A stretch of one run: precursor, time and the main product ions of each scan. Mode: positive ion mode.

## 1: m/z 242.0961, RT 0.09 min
Product m/z | RA
156.8247 | 13
181.2067 | 13
182.0846 | 26
183.1211 | 15
196.0439 | 38
199.1074 | 13
207.0574 | 12
214.2568 | 19
223.9760 | 100
225.1492 | 57

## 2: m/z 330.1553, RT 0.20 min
Product m/z | RA
116.0528 | 1
124.0878 | 1
128.9538 | 2
145.1046 | 7
165.1131 | 1
186.0582 | 11
207.1248 | 2
244.9320 | 1
258.0976 | 2
330.1555 | 100

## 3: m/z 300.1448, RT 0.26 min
Product m/z | RA
123.0822 | 9
172.2195 | 5
215.8328 | 8
227.1576 | 10
230.0987 | 5
240.0895 | 20
265.1690 | 6
282.1664 | 68
283.2022 | 100
291.0878 | 7

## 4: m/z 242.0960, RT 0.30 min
Product m/z | RA
81.0387 | 22
111.0694 | 21
129.0227 | 13
136.9857 | 18
182.1451 | 15
197.2036 | 35
200.1716 | 18
223.0053 | 19
224.1774 | 100
224.9916 | 60

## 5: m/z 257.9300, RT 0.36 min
Product m/z | RA
144.0248 | 19
155.0930 | 10
170.0819 | 10
171.0277 | 12
183.0496 | 17
213.0933 | 19
215.1194 | 9
229.8563 | 16
240.1301 | 100
241.1956 | 69

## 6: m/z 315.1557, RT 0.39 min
Product m/z | RA
173.0754 | 17
182.9699 | 15
187.0122 | 49
189.1772 | 16
254.2501 | 15
254.9491 | 22
257.2137 | 45
269.0806 | 26
297.2610 | 100
298.1978 | 20

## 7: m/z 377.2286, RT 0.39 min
Product m/z | RA
116.0535 | 19
128.9536 | 21
144.0634 | 29
256.8922 | 28
260.8634 | 49
278.8498 | 78
296.8631 | 100
316.8205 | 18
336.1920 | 17
340.8256 | 27

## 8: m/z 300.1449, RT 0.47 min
Product m/z | RA
100.0002 | 8
210.0412 | 12
225.2240 | 5
240.2063 | 15
242.1494 | 9
246.9935 | 6
254.1325 | 6
264.2107 | 5
282.0241 | 51
283.1843 | 100

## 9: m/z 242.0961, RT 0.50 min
Product m/z | RA
106.0649 | 2
201.0692 | 1
242.0963 | 100

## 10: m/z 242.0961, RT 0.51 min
Product m/z | RA
100.1184 | 31
153.1288 | 20
156.0751 | 39
168.1740 | 24
173.1941 | 23
181.9922 | 47
197.1712 | 24
199.8102 | 32
224.1740 | 100
233.0962 | 20

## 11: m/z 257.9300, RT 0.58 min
Product m/z | RA
162.9506 | 13
169.2022 | 41
183.0509 | 13
198.1340 | 26
216.9216 | 10
220.8400 | 11
223.0661 | 37
239.1431 | 51
240.1352 | 100
241.1392 | 82

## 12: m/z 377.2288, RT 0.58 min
Product m/z | RA
128.9538 | 14
144.0635 | 32
256.8925 | 21
260.8622 | 50
274.8943 | 15
278.8510 | 100
292.8745 | 21
296.8636 | 72
316.8195 | 22
340.8273 | 20

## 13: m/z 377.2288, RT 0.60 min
Product m/z | RA
278.9545 | 13
313.8345 | 16
316.7743 | 71
317.9551 | 11
334.8963 | 18
336.3026 | 17
341.1182 | 14
349.9799 | 27
359.0092 | 100
360.0723 | 29

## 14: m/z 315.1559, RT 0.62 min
Product m/z | RA
155.0808 | 24
173.1765 | 38
232.1717 | 33
241.2192 | 50
255.1124 | 40
257.0358 | 100
257.9101 | 25
269.2147 | 36
271.2071 | 52
297.2274 | 94

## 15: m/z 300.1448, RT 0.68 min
Product m/z | RA
223.2309 | 14
230.0946 | 12
238.0500 | 7
240.0137 | 6
240.8718 | 10
253.2970 | 7
254.0681 | 8
265.1613 | 30
282.2178 | 66
283.1501 | 100

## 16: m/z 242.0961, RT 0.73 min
Product m/z | RA
106.0649 | 2
196.0786 | 1
201.0692 | 2
214.0899 | 1
242.0962 | 100

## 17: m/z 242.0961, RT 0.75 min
Product m/z | RA
81.1106 | 7
98.1144 | 9
142.1288 | 22
156.1594 | 16
167.9390 | 9
182.1289 | 27
210.1180 | 24
211.1960 | 19
223.9970 | 100
225.1483 | 21

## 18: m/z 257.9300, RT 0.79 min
Product m/z | RA
104.0917 | 12
168.8088 | 10
186.1055 | 9
187.1283 | 15
198.1948 | 34
214.2260 | 13
222.9647 | 10
239.2154 | 43
240.1640 | 100
241.1646 | 81

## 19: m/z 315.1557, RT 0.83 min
Product m/z | RA
186.9505 | 82
212.1856 | 53
256.9366 | 73
271.2340 | 26
272.0711 | 32
273.0853 | 24
279.1062 | 28
283.2226 | 25
297.1163 | 100
298.2201 | 46

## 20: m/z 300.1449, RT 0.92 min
Product m/z | RA
108.9924 | 10
142.1660 | 6
213.8195 | 12
240.1338 | 14
241.1593 | 7
242.2571 | 9
256.2645 | 7
258.1181 | 9
282.2721 | 100
283.1427 | 72

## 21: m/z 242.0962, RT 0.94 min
Product m/z | RA
106.0649 | 2
196.0790 | 1
201.0696 | 1
214.0898 | 1
242.0962 | 100

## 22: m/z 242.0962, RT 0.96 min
Product m/z | RA
100.0546 | 8
110.9794 | 11
158.0432 | 12
182.0833 | 7
184.1414 | 10
224.2271 | 100
225.1631 | 5
232.7899 | 5

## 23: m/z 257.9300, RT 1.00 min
Product m/z | RA
155.8029 | 18
170.0235 | 20
198.0566 | 23
215.0516 | 7
216.1320 | 20
226.1787 | 9
228.1465 | 13
239.2513 | 8
240.2607 | 100
241.2552 | 34

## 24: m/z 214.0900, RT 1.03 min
Product m/z | RA
141.0363 | 5
154.0443 | 11
158.2006 | 19
168.0241 | 14
177.0517 | 10
196.1129 | 100
197.1647 | 50
199.0188 | 14

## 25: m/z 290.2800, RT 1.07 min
Product m/z | RA
128.9707 | 7
168.9024 | 7
185.1891 | 8
227.2502 | 19
230.1168 | 13
231.9329 | 10
248.2948 | 23
272.1037 | 23
273.2444 | 100
274.1506 | 10

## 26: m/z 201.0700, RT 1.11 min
Product m/z | RA
88.8641 | 15
97.1122 | 13
100.1087 | 56
131.0811 | 22
139.1355 | 15
143.0168 | 20
159.8676 | 100
165.9534 | 15
182.1042 | 19
183.1785 | 27

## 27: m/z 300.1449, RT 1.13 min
Product m/z | RA
197.2501 | 12
198.0696 | 11
207.9958 | 8
214.8826 | 9
240.8703 | 20
254.2106 | 13
258.1264 | 10
264.1524 | 8
282.3292 | 82
283.0994 | 100

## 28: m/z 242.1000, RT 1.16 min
Product m/z | RA
106.0647 | 1
201.0690 | 1
242.0963 | 100

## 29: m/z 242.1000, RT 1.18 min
Product m/z | RA
156.1843 | 14
157.0678 | 11
182.0241 | 29
184.1792 | 12
200.2244 | 27
202.1232 | 14
206.0641 | 12
209.1895 | 20
224.1283 | 95
225.1600 | 100

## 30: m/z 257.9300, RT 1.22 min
Product m/z | RA
152.0743 | 7
156.1424 | 9
171.1182 | 7
181.2176 | 12
196.9085 | 12
198.1061 | 12
216.1067 | 9
229.1195 | 8
240.1296 | 100
241.1616 | 23

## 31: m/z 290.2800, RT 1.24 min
Product m/z | RA
124.9326 | 7
149.8903 | 9
168.8648 | 12
174.1382 | 4
227.2196 | 20
231.0771 | 9
248.1705 | 10
271.3274 | 4
272.2643 | 18
273.1858 | 100

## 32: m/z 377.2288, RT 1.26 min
Product m/z | RA
144.0631 | 21
256.8916 | 31
260.8626 | 70
274.8913 | 16
278.8512 | 94
278.8786 | 22
292.8729 | 18
296.8637 | 100
316.8178 | 29
340.8299 | 30

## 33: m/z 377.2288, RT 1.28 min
Product m/z | RA
256.8435 | 7
278.9605 | 22
303.1989 | 10
317.0081 | 41
317.9666 | 16
318.9794 | 19
331.2490 | 10
335.2523 | 8
358.8449 | 100
360.2800 | 10

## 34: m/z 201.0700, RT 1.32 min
Product m/z | RA
111.1151 | 36
142.0241 | 47
159.0415 | 100
160.1501 | 78
178.1673 | 62
182.8607 | 36
184.1626 | 73

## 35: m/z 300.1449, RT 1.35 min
Product m/z | RA
85.0861 | 8
117.0882 | 4
122.9678 | 5
186.8824 | 6
210.2047 | 9
229.2792 | 6
235.0992 | 5
240.0773 | 12
281.9651 | 98
283.0932 | 100

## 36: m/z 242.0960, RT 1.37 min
Product m/z | RA
106.0650 | 2
171.1128 | 1
196.0803 | 1
201.0692 | 2
242.0964 | 100

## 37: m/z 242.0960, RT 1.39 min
Product m/z | RA
181.0210 | 28
182.1151 | 28
183.0512 | 23
186.1458 | 10
200.9903 | 6
210.1800 | 15
214.1532 | 12
222.9908 | 15
224.1820 | 100
225.1584 | 10

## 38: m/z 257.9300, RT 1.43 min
Product m/z | RA
89.1256 | 12
132.9637 | 7
168.0989 | 9
188.1754 | 6
198.1282 | 23
217.1468 | 5
239.0660 | 20
240.2070 | 100
241.1657 | 33
242.0487 | 6

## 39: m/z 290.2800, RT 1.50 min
Product m/z | RA
167.0137 | 6
169.0597 | 17
227.2346 | 20
231.2365 | 4
245.0722 | 7
273.2582 | 100
273.9071 | 4

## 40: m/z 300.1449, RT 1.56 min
Product m/z | RA
167.9795 | 11
168.8568 | 6
210.1815 | 8
242.2531 | 23
254.1714 | 12
256.2169 | 9
265.0609 | 9
282.2794 | 57
283.1646 | 100
284.0760 | 9

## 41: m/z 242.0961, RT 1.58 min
Product m/z | RA
106.0648 | 1
171.1142 | 1
201.0692 | 2
214.0895 | 1
242.0962 | 100

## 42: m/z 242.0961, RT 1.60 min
Product m/z | RA
84.1097 | 4
126.1392 | 7
168.0851 | 5
182.0611 | 24
183.9590 | 5
211.2071 | 9
214.1915 | 5
224.1719 | 100
225.1160 | 33

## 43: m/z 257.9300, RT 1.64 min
Product m/z | RA
154.9020 | 10
170.0489 | 9
171.1212 | 8
198.9972 | 15
214.0132 | 11
216.1252 | 11
216.9959 | 19
239.2872 | 18
240.2303 | 100
241.0666 | 39

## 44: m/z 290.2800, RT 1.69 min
Product m/z | RA
169.0184 | 6
185.1157 | 9
227.0350 | 36
230.0871 | 21
231.9814 | 9
237.2047 | 6
248.1523 | 7
255.3098 | 12
272.1931 | 30
273.1102 | 100

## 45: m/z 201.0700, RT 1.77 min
Product m/z | RA
88.1143 | 48
115.0330 | 38
125.1164 | 35
137.0680 | 45
155.0930 | 17
157.0267 | 16
158.9898 | 22
160.0358 | 100
167.1522 | 15
184.0508 | 27

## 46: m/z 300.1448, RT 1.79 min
Product m/z | RA
143.1115 | 11
168.1714 | 10
185.1828 | 12
215.0661 | 11
223.0434 | 9
241.2621 | 9
243.1988 | 12
265.1284 | 18
282.1493 | 100
283.0842 | 69

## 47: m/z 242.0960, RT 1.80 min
Product m/z | RA
106.0649 | 2
201.0691 | 1
214.0893 | 1
242.0961 | 100

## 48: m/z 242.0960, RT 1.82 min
Product m/z | RA
139.1570 | 31
151.0182 | 37
169.1348 | 38
182.0452 | 88
196.0529 | 21
197.1887 | 54
210.1578 | 25
214.2650 | 100
215.0963 | 65
225.2268 | 66

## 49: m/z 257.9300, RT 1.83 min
Product m/z | RA
98.9752 | 34
156.1750 | 19
186.0591 | 25
214.9541 | 34
240.1945 | 16
257.9335 | 100

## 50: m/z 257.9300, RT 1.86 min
Product m/z | RA
145.1813 | 8
170.0882 | 17
177.9744 | 10
198.1595 | 10
199.1111 | 10
214.1428 | 18
229.1947 | 13
239.0486 | 20
240.2330 | 100
241.1091 | 73

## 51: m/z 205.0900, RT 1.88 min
Product m/z | RA
95.1015 | 5
104.0526 | 6
109.1507 | 5
145.1271 | 18
148.9494 | 100
161.1728 | 7
162.9628 | 81
163.9816 | 7
177.0950 | 19
186.1856 | 30

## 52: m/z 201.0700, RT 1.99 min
Product m/z | RA
114.0938 | 9
121.0989 | 6
129.0063 | 5
140.9635 | 40
147.0228 | 5
153.1584 | 8
158.8247 | 10
159.9666 | 100
167.0932 | 14
183.2171 | 29

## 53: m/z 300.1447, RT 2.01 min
Product m/z | RA
168.0858 | 12
200.0444 | 10
204.0888 | 8
210.1607 | 10
226.0634 | 9
240.2685 | 11
240.9481 | 13
257.9484 | 13
282.2026 | 100
283.2823 | 67

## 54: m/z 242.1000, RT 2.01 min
Product m/z | RA
106.0647 | 1
201.0696 | 1
242.0963 | 100

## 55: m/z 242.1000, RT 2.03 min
Product m/z | RA
115.1418 | 16
130.1419 | 12
158.1244 | 15
182.1454 | 25
196.1836 | 11
197.1160 | 11
205.1080 | 13
214.1809 | 28
224.1179 | 100
225.1685 | 15

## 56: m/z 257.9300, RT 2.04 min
Product m/z | RA
98.9750 | 57
142.1593 | 38
156.1753 | 22
186.0576 | 29
214.9532 | 31
257.9331 | 100

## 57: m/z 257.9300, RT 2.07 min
Product m/z | RA
171.8727 | 28
195.9986 | 14
198.1256 | 23
212.2285 | 23
215.0706 | 12
223.0177 | 12
225.2729 | 22
230.2378 | 12
240.2829 | 100
241.2218 | 60

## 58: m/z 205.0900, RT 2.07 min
Product m/z | RA
130.9535 | 9
138.9697 | 8
159.1166 | 12
160.9493 | 9
177.0324 | 9
178.9602 | 20
186.2255 | 8
205.0867 | 100

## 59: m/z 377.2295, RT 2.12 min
Product m/z | RA
286.9980 | 94
316.9722 | 12
330.9880 | 100

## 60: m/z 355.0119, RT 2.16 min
Product m/z | RA
229.1563 | 16
247.2684 | 13
251.0763 | 8
255.2330 | 8
292.9688 | 45
295.0623 | 57
308.9575 | 100
311.0391 | 18
336.2944 | 7
337.1281 | 69

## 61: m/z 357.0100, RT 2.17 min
Product m/z | RA
143.0817 | 2
247.0927 | 11
252.9977 | 2
267.0133 | 3
295.0092 | 2
296.9873 | 17
311.0030 | 15
313.0179 | 1
338.9977 | 2
357.0089 | 100

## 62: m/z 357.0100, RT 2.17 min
Product m/z | RA
246.9852 | 19
294.0850 | 14
294.9196 | 51
296.0877 | 14
296.9647 | 67
309.9981 | 14
310.9875 | 94
313.0243 | 21
338.1136 | 18
339.0132 | 100

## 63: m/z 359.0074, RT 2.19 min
Product m/z | RA
247.1284 | 15
296.0940 | 20
297.0896 | 35
298.0938 | 24
299.0406 | 69
311.9945 | 36
312.9553 | 78
315.1041 | 38
340.1240 | 48
341.0822 | 100

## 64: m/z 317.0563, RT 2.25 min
Product m/z | RA
161.0732 | 10
217.1131 | 10
256.1861 | 17
256.9905 | 39
259.1126 | 16
271.0617 | 98
289.0634 | 40
298.1626 | 32
299.0570 | 100
300.1565 | 12

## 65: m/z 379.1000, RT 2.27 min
Product m/z | RA
133.0851 | 5
195.0418 | 12
288.9950 | 57
318.9697 | 10
321.0498 | 58
332.9846 | 100

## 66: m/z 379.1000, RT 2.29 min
Product m/z | RA
321.0655 | 100
333.0419 | 10
361.2686 | 20
370.7306 | 27

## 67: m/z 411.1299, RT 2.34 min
Product m/z | RA
127.0156 | 22
197.0576 | 16
227.0681 | 100
353.0752 | 13

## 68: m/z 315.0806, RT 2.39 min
Product m/z | RA
195.1485 | 8
254.8623 | 34
256.9694 | 19
273.2643 | 16
279.0699 | 16
283.1033 | 31
287.1382 | 52
297.0896 | 100
298.0581 | 29
300.2715 | 9

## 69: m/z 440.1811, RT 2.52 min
Product m/z | RA
107.1053 | 6
127.0156 | 21
184.0730 | 15
197.0564 | 12
227.0680 | 100
261.1204 | 6
273.8813 | 6
380.2205 | 8
383.1400 | 12
424.4580 | 6

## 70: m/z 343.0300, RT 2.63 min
Product m/z | RA
197.0845 | 28
212.1452 | 41
213.1037 | 40
243.1165 | 88
255.1771 | 100
260.9940 | 64
268.9891 | 63
273.2741 | 29
284.7673 | 28
325.2153 | 29

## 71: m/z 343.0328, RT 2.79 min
Product m/z | RA
139.0692 | 14
181.0959 | 14
197.0826 | 41
203.0707 | 18
239.1518 | 22
243.0581 | 16
255.0584 | 100
261.0576 | 75
269.0907 | 38
314.9437 | 13

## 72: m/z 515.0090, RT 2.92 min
Product m/z | RA
357.1044 | 18
425.3177 | 21
432.9159 | 27
454.4288 | 13
457.1691 | 11
467.1971 | 13
468.2214 | 13
496.3445 | 33
497.2432 | 100
498.2814 | 32

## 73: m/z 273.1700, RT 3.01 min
Product m/z | RA
123.1172 | 1
124.0871 | 2
124.1192 | 1
124.9922 | 1
211.9398 | 1
214.9545 | 1
217.2668 | 1
250.2964 | 1
273.1681 | 100

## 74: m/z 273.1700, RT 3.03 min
Product m/z | RA
123.0845 | 12
145.1281 | 9
173.1001 | 11
185.1485 | 11
186.0675 | 15
215.1585 | 17
217.2430 | 12
231.2300 | 26
255.2017 | 100
256.2994 | 19

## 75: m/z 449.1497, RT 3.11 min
Product m/z | RA
260.9925 | 11
328.8340 | 8
337.0239 | 50
393.0865 | 100

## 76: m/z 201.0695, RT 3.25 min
Product m/z | RA
88.0729 | 79
119.1344 | 22
129.0275 | 24
141.8989 | 48
145.0865 | 30
159.9551 | 95
173.1162 | 56
182.1227 | 25
183.0670 | 100
184.1458 | 29

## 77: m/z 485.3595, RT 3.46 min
Product m/z | RA
102.0400 | 6
184.1104 | 100
302.1738 | 39
385.2349 | 28
424.3721 | 4
467.2953 | 4

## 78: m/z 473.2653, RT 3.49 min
Product m/z | RA
341.2893 | 33
382.0609 | 21
413.2113 | 22
415.0361 | 41
417.2650 | 39
429.2075 | 19
437.3433 | 24
455.3641 | 100
456.4310 | 35
464.5185 | 23

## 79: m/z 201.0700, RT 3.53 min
Product m/z | RA
88.0911 | 33
99.0259 | 7
114.0816 | 15
137.0688 | 14
138.1175 | 9
140.9793 | 46
142.0750 | 20
145.0398 | 8
159.9508 | 100
166.1779 | 14

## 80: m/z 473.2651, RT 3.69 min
Product m/z | RA
371.1822 | 26
398.6756 | 15
412.7905 | 31
415.3285 | 33
417.2162 | 31
437.4972 | 19
440.2047 | 16
454.2796 | 25
455.2983 | 100
456.0381 | 26

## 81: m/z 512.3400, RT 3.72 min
Product m/z | RA
104.1070 | 41
184.0736 | 100
494.3244 | 14
512.3346 | 68

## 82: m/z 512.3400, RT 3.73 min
Product m/z | RA
184.0211 | 27
494.2652 | 100
495.1231 | 31

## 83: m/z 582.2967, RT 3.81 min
Product m/z | RA
195.0418 | 37
313.1193 | 4
369.1829 | 16
439.1280 | 67
495.1909 | 100

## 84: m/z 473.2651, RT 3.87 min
Product m/z | RA
371.3039 | 19
390.9178 | 14
397.3029 | 13
413.1956 | 15
414.3955 | 19
415.1186 | 40
437.3412 | 25
454.6514 | 29
455.3138 | 100
456.2598 | 18

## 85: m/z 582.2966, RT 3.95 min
Product m/z | RA
195.0419 | 33
313.1201 | 4
369.1829 | 13
439.1285 | 72
495.1912 | 100

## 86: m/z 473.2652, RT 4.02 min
Product m/z | RA
134.1715 | 12
373.2111 | 13
412.8649 | 11
415.0782 | 86
417.1263 | 16
428.9539 | 10
430.8504 | 9
437.2871 | 15
454.2356 | 16
455.2917 | 100

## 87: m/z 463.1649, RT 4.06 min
Product m/z | RA
275.0084 | 27
351.0397 | 31
407.1021 | 100
463.1646 | 47

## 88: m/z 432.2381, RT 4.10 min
Product m/z | RA
396.2960 | 16
414.3077 | 18
415.1966 | 100

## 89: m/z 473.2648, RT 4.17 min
Product m/z | RA
246.2043 | 25
283.1353 | 35
387.0162 | 39
414.5103 | 49
415.1864 | 100
437.2079 | 39
454.2145 | 69
455.2555 | 68
456.3700 | 70
463.8789 | 40

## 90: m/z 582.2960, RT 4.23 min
Product m/z | RA
195.0419 | 40
313.1198 | 5
369.1827 | 12
439.1284 | 76
495.1911 | 100

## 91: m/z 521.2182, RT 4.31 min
Product m/z | RA
211.0831 | 11
264.2273 | 34
392.0536 | 12
413.7465 | 11
445.0686 | 8
461.2288 | 8
485.1817 | 8
502.4527 | 100
503.3580 | 93
504.2241 | 82

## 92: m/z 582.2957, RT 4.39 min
Product m/z | RA
195.0418 | 36
313.1203 | 5
369.1822 | 14
439.1284 | 75
495.1911 | 100

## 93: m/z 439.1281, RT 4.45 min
Product m/z | RA
194.9546 | 60
283.0592 | 7
313.0817 | 100
383.0061 | 32

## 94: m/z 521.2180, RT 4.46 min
Product m/z | RA
264.1753 | 19
391.8466 | 63
405.2626 | 16
413.7521 | 40
457.4687 | 13
485.1695 | 10
502.3740 | 100
503.3893 | 86
504.3102 | 58
512.8696 | 12

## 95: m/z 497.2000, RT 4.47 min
Product m/z | RA
181.0262 | 23
195.0419 | 76
196.0453 | 36
314.1236 | 34
370.1861 | 68
371.1886 | 38
439.1288 | 21
440.1318 | 100
441.1339 | 79
497.1965 | 62

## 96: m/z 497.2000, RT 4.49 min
Product m/z | RA
370.0955 | 9
439.1541 | 25
440.0308 | 100
440.9565 | 23

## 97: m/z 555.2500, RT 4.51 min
Product m/z | RA
384.8457 | 4
495.1602 | 42
496.1557 | 100
497.2317 | 56

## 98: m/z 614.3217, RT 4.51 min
Product m/z | RA
118.1227 | 11
127.0157 | 27
189.0317 | 5
197.0577 | 15
227.0683 | 100
241.0627 | 12
245.0942 | 23
401.2091 | 91
527.2177 | 19

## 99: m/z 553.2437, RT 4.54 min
Product m/z | RA
124.8742 | 6
148.9012 | 6
195.0425 | 14
195.2196 | 7
218.1208 | 6
222.7964 | 6
369.1813 | 9
439.1292 | 49
472.7623 | 5
495.1920 | 100

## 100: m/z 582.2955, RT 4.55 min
Product m/z | RA
195.0420 | 29
313.1202 | 6
369.1827 | 17
439.1287 | 69
495.1915 | 100

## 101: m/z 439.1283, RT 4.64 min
Product m/z | RA
164.9414 | 5
194.9777 | 100
313.0812 | 44
383.0095 | 35

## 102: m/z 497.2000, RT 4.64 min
Product m/z | RA
181.0262 | 17
195.0420 | 100
196.0455 | 48
197.0463 | 28
314.1238 | 22
370.1866 | 44
371.1892 | 28
440.1322 | 85
441.1343 | 82
497.1971 | 61

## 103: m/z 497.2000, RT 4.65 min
Product m/z | RA
194.9824 | 4
370.1303 | 6
439.1729 | 26
440.0829 | 100
441.0311 | 47

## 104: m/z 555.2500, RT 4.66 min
Product m/z | RA
353.9617 | 5
384.8562 | 4
454.3433 | 4
495.0962 | 45
496.1395 | 100
497.1422 | 91
537.2278 | 8

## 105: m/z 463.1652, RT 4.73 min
Product m/z | RA
253.0956 | 6
274.9389 | 26
350.9347 | 12
407.0046 | 100

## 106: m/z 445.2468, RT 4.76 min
Product m/z | RA
341.1598 | 14
385.1468 | 17
387.0269 | 16
399.3286 | 36
409.1575 | 45
426.4197 | 27
427.2722 | 77
428.1910 | 33
429.1300 | 100
436.9035 | 47

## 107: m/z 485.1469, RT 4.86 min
Product m/z | RA
392.7418 | 16
425.1237 | 39
426.2993 | 21
427.2234 | 25
429.0695 | 13
448.8051 | 14
467.0674 | 100
468.1429 | 16
476.6927 | 37
477.3965 | 14

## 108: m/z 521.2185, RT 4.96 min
Product m/z | RA
279.3288 | 12
347.3295 | 36
461.1332 | 16
463.2429 | 26
485.4921 | 27
491.3819 | 11
492.5692 | 15
502.5905 | 69
503.4628 | 100
504.2774 | 58

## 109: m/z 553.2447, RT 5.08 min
Product m/z | RA
119.8375 | 8
146.1014 | 7
160.0948 | 7
195.0423 | 10
254.2337 | 7
369.1819 | 10
439.1272 | 38
466.0351 | 6
493.0702 | 12
495.1912 | 100

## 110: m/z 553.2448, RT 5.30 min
Product m/z | RA
493.0895 | 13
495.1722 | 100
517.2570 | 8
534.3878 | 9
535.3542 | 19

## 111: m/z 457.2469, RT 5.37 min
Product m/z | RA
161.0601 | 10
385.2285 | 9
397.0764 | 27
398.4055 | 16
399.2954 | 71
412.9610 | 14
421.2796 | 19
425.2516 | 18
439.2185 | 100
440.3086 | 18

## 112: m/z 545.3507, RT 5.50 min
Product m/z | RA
483.8561 | 12
485.1601 | 98
486.3000 | 22
487.3680 | 42
489.3170 | 19
501.2715 | 13
503.0931 | 17
527.3360 | 100
528.4110 | 21
545.3500 | 16

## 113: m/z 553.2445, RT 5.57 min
Product m/z | RA
415.3279 | 12
455.1641 | 15
477.4844 | 9
492.9629 | 60
495.1195 | 94
517.3986 | 28
534.4368 | 20
535.2792 | 100
536.3063 | 11
544.9755 | 9

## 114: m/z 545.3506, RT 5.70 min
Product m/z | RA
184.1313 | 15
460.4175 | 18
469.3606 | 11
478.4729 | 13
485.1142 | 53
486.2273 | 43
487.1631 | 14
500.4457 | 16
526.3078 | 21
527.4423 | 100

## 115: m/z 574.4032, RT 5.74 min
Product m/z | RA
431.2034 | 49
436.7897 | 12
476.1491 | 21
485.7457 | 11
487.2175 | 100
489.1356 | 16
515.3772 | 19
539.4025 | 12
556.5646 | 65
557.4768 | 30

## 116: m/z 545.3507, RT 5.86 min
Product m/z | RA
184.0872 | 22
375.1118 | 16
447.0061 | 15
471.2596 | 25
485.0328 | 64
485.9574 | 26
487.4218 | 26
523.2662 | 21
526.4427 | 31
527.2074 | 100

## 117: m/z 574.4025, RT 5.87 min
Product m/z | RA
133.0849 | 6
149.0431 | 4
333.9595 | 6
375.1717 | 100
422.2455 | 5
431.2345 | 75
455.1837 | 6
487.2977 | 18
534.5073 | 5
556.3289 | 8

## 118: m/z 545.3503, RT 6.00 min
Product m/z | RA
184.1347 | 21
311.3165 | 16
361.2300 | 24
460.1772 | 27
485.2741 | 22
486.2885 | 14
487.1624 | 23
526.3671 | 100
527.3856 | 97
545.3429 | 23

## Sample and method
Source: Homo sapiens
Instrument: LTQ Velos ETD
Method: LC-MS/MS lipidomics, positive mode
Clinical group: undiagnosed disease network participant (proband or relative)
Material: blood plasma
Project: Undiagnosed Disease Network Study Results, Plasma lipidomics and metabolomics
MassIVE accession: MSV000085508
